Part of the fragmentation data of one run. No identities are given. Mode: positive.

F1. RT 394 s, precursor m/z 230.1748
STRONG: m/z 212.1643 166.1589
WEAK: m/z 149.1324 195.1377 167.1429 83.0856 177.1273 184.1692 81.0699 93.0698 107.0854 194.1537 159.1169 109.1011 213.1483 135.0802 121.1012 135.1165

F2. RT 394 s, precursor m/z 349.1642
STRONG: m/z 349.1629 331.1531 285.1479 303.1586 331.1904 313.1426 257.1534 313.1792
WEAK: m/z 285.1841 239.1427 107.0855 243.1372 119.0854 171.1168 229.1222 157.1010 173.0964 225.1278

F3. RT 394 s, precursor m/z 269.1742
STRONG: m/z 111.0440 191.1064 209.1165 135.1166 251.1266 121.1010 163.1115 107.0854 251.1634 233.1172 145.1009 95.0854 109.0647 205.1217 181.1219 177.0908 173.0959 233.1528

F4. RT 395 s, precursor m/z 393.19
STRONG: m/z 393.1890 375.1800 329.1740 357.1689 347.1849
WEAK: m/z 109.0647 283.1685 311.1632 107.0854 159.0806 269.1533 315.1587 171.1164 121.0646 121.1008 119.0855 123.0801 157.1014

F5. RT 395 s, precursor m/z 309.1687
STRONG: m/z 309.1681 291.1584 245.1534 263.1639 95.0855 119.0855 273.1483 231.1374 111.0803 109.1012 217.1223 291.1944 107.0856 121.1010 133.1011 291.1215 187.1117 171.1165

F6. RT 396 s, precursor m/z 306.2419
STRONG: m/z 306.2418
WEAK: m/z 163.1479 95.0854 109.1010 170.1173 102.0548 81.0699 107.0854 264.2316 123.1166 246.2212 121.1010 181.1584 135.1166 93.0698 262.2525 149.1323 84.0444

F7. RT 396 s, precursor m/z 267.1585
STRONG: m/z 111.0440 209.1170 249.1483 109.1011 191.1065 207.1377 189.1271 173.0959 93.0698 121.1011 267.1588 145.1010 161.1324 119.0855 133.1011 181.1220 221.1167 231.1378

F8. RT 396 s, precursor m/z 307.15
STRONG: m/z 217.0494 289.1067
WEAK: m/z 307.1526 109.1011 289.1790 289.1424 95.0854 151.0752 243.1375 164.1515 107.0854 145.1010 81.0700 119.0853 271.1689 187.1114 189.1270 121.1010

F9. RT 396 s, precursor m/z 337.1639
STRONG: m/z 337.1630 319.1533 273.1480 301.1426 245.1530 231.1377 291.1584 157.1010 145.1009 227.1429 259.1325 255.1373 213.1274 119.0854 107.0854 319.1899 185.1324 217.1222

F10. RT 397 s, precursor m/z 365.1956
STRONG: m/z 365.1950 347.1857 329.1744 347.1479 301.1790 124.0755 319.1535 301.1426 283.1690 305.1378 202.1153 259.1321 123.0802 171.1167 177.0908 159.1169 109.0646 145.1011

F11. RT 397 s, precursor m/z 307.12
STRONG: m/z 217.0494 289.1068
WEAK: m/z 307.1167 289.1790 289.1422 151.0752 109.1010 243.1373 109.0647 173.0960 145.1010 261.1480 187.1115 159.1166 189.1276 155.1063 107.0854 201.1273

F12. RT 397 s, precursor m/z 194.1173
STRONG: m/z 194.1174
WEAK: m/z 165.0783 122.0963 150.0548 166.0861 135.0439 138.0912 120.0806 94.0650 110.0965 179.0938 121.0888 150.1274

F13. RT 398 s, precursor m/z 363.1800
STRONG: m/z 363.1787 345.1695 299.1638 327.1586 317.1741 285.1483
WEAK: m/z 257.1532 281.1530 303.1588 271.1690 107.0855 173.0961 159.1165 239.1427 183.1164 157.1007 253.1577 109.0647

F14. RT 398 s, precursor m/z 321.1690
STRONG: m/z 321.1684 303.1585 257.1531 275.1637 285.1480
WEAK: m/z 261.1481 145.1009 159.1166 243.1375 119.0854 173.0959 175.1112 187.1118 215.1430 157.1007 133.1009 107.0854 229.1582

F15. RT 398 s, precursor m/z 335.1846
STRONG: m/z 335.1845 317.1745 299.1635 317.1379 271.1687 289.1428 171.1168 289.1792 271.1329 243.1378 157.1011 119.0854 159.1168 187.1113 257.1545 299.1273 107.0854 173.0959

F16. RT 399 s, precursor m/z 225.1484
STRONG: m/z 121.1010 85.0284 225.1477 109.1010 207.1378 107.0854 167.1064 149.0960 125.0959 123.1166 165.0908 139.1115 123.0803 119.0853
WEAK: m/z 105.0699 95.0855 179.1065 109.0647

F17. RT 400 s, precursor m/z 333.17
STRONG: m/z 333.1684 315.1585 259.1325 287.1637 269.1533 297.1482 315.1957 199.1114
WEAK: m/z 107.0853 171.1167 119.0853 147.0802 159.1166 157.1010 273.1482 177.0906 105.0698 135.0803

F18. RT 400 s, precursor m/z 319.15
STRONG: m/z 319.1532 301.1429 273.1483 301.1792 255.1376 157.1010
WEAK: m/z 147.0803 145.1010 81.0699 213.1269 119.0854 173.0961 171.1165 283.1685 259.1330 107.0854 129.0180 227.1431

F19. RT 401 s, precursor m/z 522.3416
STRONG: m/z 522.3435 110.0963 504.3317
WEAK: m/z 486.3209 448.3425 93.0699 430.3309 81.0699 91.0541 95.0490 109.0649 95.0855 105.0696 135.0804 133.1011 119.0856 81.0335 171.1170

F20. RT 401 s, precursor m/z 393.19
STRONG: m/z 393.1884 375.1811 329.1737 357.1690 311.1637 119.0855
WEAK: m/z 107.0857 283.1688 135.0802 109.0648 95.0856 199.1110 315.1588 347.1855 159.0802 145.1008 121.0647 121.1008

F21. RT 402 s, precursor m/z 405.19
STRONG: m/z 405.1884 387.1797 341.1742
WEAK: m/z 369.1668 107.0855 109.0648 323.1635 157.1007 281.1529 183.1154 171.1171 147.0801 119.0854 121.1011 159.1165 149.0961 135.0804 163.0751

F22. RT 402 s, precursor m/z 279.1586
STRONG: m/z 279.1581 261.1483 219.1376
WEAK: m/z 173.1324 233.1532 159.1167 149.0233 173.0961 145.1010 177.0910 261.1123 109.0648 219.1018 215.1431 175.1117 201.1272 107.0855 149.0959

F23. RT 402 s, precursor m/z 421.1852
STRONG: m/z 357.1696 403.1675 385.1592 95.0490 95.0853 109.0647 107.0854 403.2121 339.1579 119.0855 121.0645 171.1167 311.1624 123.0803 81.0699 93.0698 375.1779 121.1009

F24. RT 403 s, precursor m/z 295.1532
STRONG: m/z 295.1521 277.1431 148.1120 217.1224 263.1634 231.1377 117.0697 91.0541 259.1328 249.1476 189.1271 235.1322 107.0853 119.0854 171.1168 109.0646 133.1012 175.1115

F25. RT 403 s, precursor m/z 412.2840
STRONG: m/z 412.2846 258.1848
WEAK: m/z 270.1847 394.2742 110.0963 377.1590 137.0959 288.1950 189.0908 359.1856 331.1536 377.1972 163.0750 395.1646 93.0698 359.1480 161.0956 349.1650

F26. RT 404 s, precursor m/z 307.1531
STRONG: m/z 307.1521 289.1793 151.0752 289.1429 109.1011 109.0648 261.1477 243.1377 271.1687 145.1011
WEAK: m/z 119.0854 189.1274 187.1113 107.0853 201.1271 159.1166 271.1324 95.0854

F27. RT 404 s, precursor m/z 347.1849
STRONG: m/z 347.1844 329.1741 283.1687 311.1632 301.1790 107.0853
WEAK: m/z 329.1376 201.1273 269.1534 133.1010 171.1165 229.1218 145.1009 173.0956 301.1429 119.0854 213.1267 105.0696

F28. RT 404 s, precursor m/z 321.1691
STRONG: m/z 321.1686 303.1584 257.1533 275.1636 285.1479 261.1476 243.1377 145.1010 215.1429
WEAK: m/z 201.1271 157.1007 173.0959 133.1008 107.0854 229.1581 123.0803 159.1168 161.0959

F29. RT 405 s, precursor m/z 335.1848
STRONG: m/z 335.1850 317.1743 286.1976 299.1637 271.1686 317.1374
WEAK: m/z 271.1326 243.1376 173.1324 229.1219 289.1430 289.1791 295.2033 159.1168 171.1164 133.1011 173.0961 299.1272

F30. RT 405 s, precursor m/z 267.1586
STRONG: m/z 267.1577 249.1479 189.1272 109.1011 111.0439 209.1170 151.0751 207.1376 193.0860 161.0960 231.1377 221.1169 107.0853 119.0854 133.1009 207.1009 121.1009 93.0698

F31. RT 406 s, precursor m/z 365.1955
STRONG: m/z 365.1953 347.1856 301.1791 329.1744 347.1477 135.0802 283.1685 145.1009 301.1425 105.0697 159.1169 319.1534 171.1162 119.0853 109.0648 157.1010 133.1012 95.0853

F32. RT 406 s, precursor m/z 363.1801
STRONG: m/z 363.1790 345.1691 299.1635 317.1744 327.1585
WEAK: m/z 281.1529 271.1689 257.1537 285.1480 157.1012 107.0853 161.0958 187.1116 171.1166 253.1591 109.0648 145.1011 93.0697

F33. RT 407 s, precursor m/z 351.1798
STRONG: m/z 351.1789 333.1687 287.1638 315.1577 305.1739 269.1531 231.1376 171.1165 185.1320 107.0854 159.1166 119.0854 147.0800 145.1008 161.0958 213.1276 133.1011 273.1480

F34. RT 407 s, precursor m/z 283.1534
STRONG: m/z 223.1320 181.0858 265.1425 107.0854 205.1221 247.1324 113.0596 219.1377 163.1117 123.0804 177.1272 159.1168 109.0648 121.1012 181.1220 95.0855 119.0855 225.1109

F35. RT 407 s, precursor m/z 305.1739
STRONG: m/z 305.1740 287.1638 259.1687 245.1529
WEAK: m/z 287.1289 227.1429 157.1010 269.1532 171.1165 199.1115 145.1012 259.1319 241.1587 203.1062 189.0906 199.1481 187.1117 241.1223

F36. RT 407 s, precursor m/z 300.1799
STRONG: m/z 283.1533 265.1430 223.1326
WEAK: m/z 181.0857 225.1116 247.1325 205.1217 123.0802 181.1217 207.1013 113.0595 219.1376 107.0853 237.1479 177.1272 153.0908 95.0853 125.0959

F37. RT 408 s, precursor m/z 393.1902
STRONG: m/z 91.0542 131.0854 79.0543 93.0698 119.0854 105.0697 81.0700 107.0854 375.1815 117.0698 145.1009 133.1010
WEAK: m/z 329.1753 161.0959 357.1697 109.0646 121.1011 311.1650

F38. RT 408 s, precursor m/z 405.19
STRONG: m/z 405.1892 341.1739 387.1755
WEAK: m/z 359.1857 323.1635 109.0648 133.1010 145.1010 369.1664 135.0803 107.0855 387.2166 119.0855 157.1007 121.1011 161.0958 93.0699 123.0803

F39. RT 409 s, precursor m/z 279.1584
STRONG: m/z 279.1581 261.1476 145.1011 243.1376 149.0232 233.1535 159.1165 219.1368 173.1325 133.1011 219.1011 173.0958 215.1420 107.0854 233.1164 201.1267 131.0854 187.1120

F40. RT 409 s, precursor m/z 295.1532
STRONG: m/z 295.1517 277.1431 231.1377 121.1011 148.1119 259.1337 217.1223 189.1272 249.1480
WEAK: m/z 117.0697 91.0542 173.0959 175.1114 171.1163 191.1064 133.1010 235.1322 107.0852

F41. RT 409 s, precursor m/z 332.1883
STRONG: m/z 248.1312 202.1258 169.1044
WEAK: m/z 184.1153 198.1489 167.0887 332.1873 296.1671 186.1311 127.0575 270.1880 102.0913 93.0697 314.1782 107.0855 133.1012 150.1278 230.1202

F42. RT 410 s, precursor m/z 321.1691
STRONG: m/z 321.1686 303.1584 257.1534 275.1635 243.1377 285.1480 123.0803 261.1484 133.1012
WEAK: m/z 159.1168 95.0854 201.1267 107.0854 161.0960 119.0854 215.1428 109.0647 145.1011

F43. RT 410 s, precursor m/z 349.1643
STRONG: m/z 349.1629 331.1532 331.1901 285.1482 303.1584 313.1792 257.1536 107.0854 243.1372 313.1427 173.0958 159.1168 197.1320
WEAK: m/z 171.1166 183.1166 159.0804 285.1835 157.1007

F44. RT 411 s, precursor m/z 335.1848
STRONG: m/z 335.1845 317.1745 299.1634 271.1686 317.1381 289.1793 275.1276 289.1428 243.1378 271.1330
WEAK: m/z 157.1010 159.1168 229.1223 171.1169 257.1534 187.1114 133.1010 95.0855

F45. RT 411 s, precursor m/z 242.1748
STRONG: m/z 181.1221 111.0439
WEAK: m/z 163.1116 135.1167 145.1010 125.0595 242.1725 224.1644 95.0853 210.1485 109.0647 107.0855 206.1538 153.1269 135.0804 93.0698 207.1377 121.1009

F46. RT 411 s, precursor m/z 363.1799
STRONG: m/z 363.1787 345.1694 299.1637 327.1586 317.1743 187.1115 107.0853 271.1690
WEAK: m/z 285.1482 257.1531 161.0961 145.1009 281.1533 303.1585 135.0803 159.1166 109.0647 157.1008

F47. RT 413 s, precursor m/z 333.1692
STRONG: m/z 333.1683 315.1584 287.1638 269.1533 297.1475
WEAK: m/z 107.0854 85.0648 157.1012 315.1947 255.1378 213.1265 227.1423 119.0854 273.1481 171.1169 185.1323 209.1326 241.1574

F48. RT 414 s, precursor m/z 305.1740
STRONG: m/z 305.1738 287.1637 269.1532 259.1691 287.1275
WEAK: m/z 159.1164 157.1009 241.1578 296.1920 227.1427 245.1528 107.0855 171.1164 161.0957 119.0854 143.0855 145.1011 203.1066

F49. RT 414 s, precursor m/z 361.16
STRONG: m/z 361.1634 343.1534
WEAK: m/z 315.1581 329.1494 343.1903 297.1480 269.1534 107.0855 161.0961 95.0491 171.1164 109.0646 255.1382 159.1164 105.0697 145.1012 325.1797 301.1434

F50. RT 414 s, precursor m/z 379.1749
STRONG: m/z 379.1731 361.1640 315.1585 343.1533 269.1534 333.1691 361.2023 343.1903 107.0852 119.0853 315.1945 255.1380 81.0698 159.1167 297.1476
WEAK: m/z 175.1113 145.1010 121.1010

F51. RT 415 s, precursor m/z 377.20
STRONG: m/z 377.1946 359.1858 341.1748 81.0700 359.1466 313.1791 107.0853
WEAK: m/z 135.0805 95.0855 109.0646 313.1426 119.0854 121.1009 299.1630 331.1858 331.1545 161.0956 171.1166

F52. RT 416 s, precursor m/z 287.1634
STRONG: m/z 287.1633 245.1532 161.0960
WEAK: m/z 83.0492 203.1065 270.1487 259.1685 217.1584 269.1530 227.1433 145.1011 241.1582 159.1164 107.0854 203.1433 199.1485 158.0597 119.0855

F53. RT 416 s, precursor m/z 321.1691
STRONG: m/z 321.1681 303.1583 257.1530 275.1636 285.1479 243.1377 261.1482
WEAK: m/z 159.1167 171.1168 145.1011 215.1423 173.0959 109.0647 187.1116 119.0855 201.1268 107.0855 245.1164

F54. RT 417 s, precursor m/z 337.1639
STRONG: m/z 337.1617 319.1532 259.1325 273.1481 302.1465 320.1565 301.1427 231.1375 291.1581 319.1891 213.1273 145.1009 245.1532 171.1167 301.1789 107.0855 255.1382 109.0645

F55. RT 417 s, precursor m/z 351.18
STRONG: m/z 333.1688 351.1788 287.1637 315.1582 305.1736 269.1530 123.0801 107.0855 159.1168 119.0854 109.0647 273.1480 165.0906 171.1170 245.1541 133.1010 109.1010 187.1119

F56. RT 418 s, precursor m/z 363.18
STRONG: m/z 363.1786 345.1692 299.1634 327.1587 317.1742 281.1531
WEAK: m/z 271.1685 171.1166 105.0697 229.1217 145.1010 107.0852 161.0959 173.0960 109.0647 119.0853 303.1588 133.1013

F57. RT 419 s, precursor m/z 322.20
STRONG: m/z 322.2010 304.1901
WEAK: m/z 121.0647 124.0755 220.1330 305.1377 286.1806 287.1630 305.1742 138.0909 304.1584 238.1432 192.1380 287.1273 278.1740 109.0647 258.1543 95.0855

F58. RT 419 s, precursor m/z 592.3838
STRONG: m/z 592.3839 140.1068
WEAK: m/z 574.3731 122.0962 532.3625 556.3626 514.3519

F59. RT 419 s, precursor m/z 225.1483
STRONG: m/z 109.1011 225.1478 207.1377 149.0959
WEAK: m/z 121.1010 107.0854 147.1167 189.1272 99.0439 165.1272 165.0908 119.0854 123.0803 132.0442 161.1325 95.0854 81.0699 137.0959

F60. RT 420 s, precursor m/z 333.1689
STRONG: m/z 333.1680 315.1581 287.1636 269.1532 315.1953
WEAK: m/z 241.1585 297.1479 119.0853 157.1011 173.1322 171.1169 107.0854 273.1479 243.1740 109.0648 185.1323 133.1011 213.1271

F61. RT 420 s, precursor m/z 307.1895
STRONG: m/z 307.1887 231.1377 249.1481 141.0544
WEAK: m/z 151.0753 165.0909 125.0959 189.1271 109.1010 289.1782 125.0596 289.1422 207.1375 109.0647 205.1219 213.1274 123.0439 191.1064

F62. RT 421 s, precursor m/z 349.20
STRONG: m/z 349.2006 331.1532 331.1901 285.1484 313.1792 303.1583 313.1422 257.1534 285.1841 133.1010 243.1376 123.0803 271.1338 157.1010 107.0856 135.0803 171.1166 119.0854

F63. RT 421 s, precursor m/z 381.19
STRONG: m/z 363.1786 381.1898 345.1697 317.1742 299.1637 346.1718 123.0802 157.1011 171.1169 327.1588 109.0646 107.0854 145.1014 95.0854 364.1816 119.0855 303.1585 161.0959

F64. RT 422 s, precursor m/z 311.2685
STRONG: m/z 311.2685 100.1119 293.2581
WEAK: m/z 212.1642 166.1591 83.0856 95.0855 107.0852 121.1011 109.1010 293.1378 109.0649 209.1165 275.1637 145.1007 233.1166 119.0857 293.1735

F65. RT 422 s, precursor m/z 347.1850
STRONG: m/z 347.1844 329.1745
WEAK: m/z 287.1639 283.1689 301.1790 329.1378 311.1637 269.1534 107.0855 145.1010 119.0851 157.1010 159.1169 105.0697 185.1322 183.1163 213.1276 255.1370

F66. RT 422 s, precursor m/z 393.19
STRONG: m/z 393.1880 375.1782 357.1689 119.0854 329.1735 311.1630 109.0646 93.0698 105.0698 135.0801 283.1688 159.1165 81.0699 145.1016
WEAK: m/z 133.1010 151.0754 123.0804 107.0853

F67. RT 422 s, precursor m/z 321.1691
STRONG: m/z 321.1686 303.1584 257.1534 275.1636 261.1483 285.1482 243.1378 119.0855
WEAK: m/z 245.1176 159.1167 107.0853 145.1010 109.0647 173.0958 229.1581 157.1008 215.1428 161.0960

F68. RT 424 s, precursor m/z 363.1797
STRONG: m/z 363.1784 345.1694 299.1635 327.1586
WEAK: m/z 317.1744 281.1533 257.1537 285.1483 271.1693 107.0856 119.0854 145.1011 157.1010 183.1165 173.0962 135.0804 95.0854 243.1378

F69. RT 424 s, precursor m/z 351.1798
STRONG: m/z 101.0596 351.1784 333.1687 287.1636
WEAK: m/z 315.1578 305.1738 333.2059 273.1478 121.1010 159.1166 109.0646 99.0440 95.0490 171.1168 269.1533 149.0956 107.0855 95.0854

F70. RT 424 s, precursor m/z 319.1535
STRONG: m/z 319.1526 301.1788 301.1424 273.1479
WEAK: m/z 283.1682 213.1271 171.1165 109.0646 97.0647 255.1740 119.0854 157.1012 145.1013 159.1168 227.1431 255.1381 187.1116 129.0178

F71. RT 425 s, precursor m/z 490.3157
STRONG: m/z 490.3158 110.0963 472.3055
WEAK: m/z 416.3156 93.0698 454.2954 81.0699 462.3215 81.0336 82.0652 91.0541 444.3098 150.1273 109.0648

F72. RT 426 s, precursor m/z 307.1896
STRONG: m/z 307.1895 151.0752 231.1378 207.1377 189.1272 289.1794 249.1482
WEAK: m/z 141.0543 109.0647 145.1010 271.1692 165.0908 123.0802 289.1431 187.1116 109.1011 233.1166 119.0853

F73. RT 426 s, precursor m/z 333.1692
STRONG: m/z 333.1683 315.1587 287.1638 269.1533
WEAK: m/z 297.1479 135.0439 157.1009 227.1432 255.1374 145.1012 315.1946 105.0699 241.1581 107.0854 121.1011 119.0854 241.1203 273.1480

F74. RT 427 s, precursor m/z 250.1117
STRONG: m/z 182.0494 250.1118
WEAK: m/z 194.0493 134.0460 165.0229
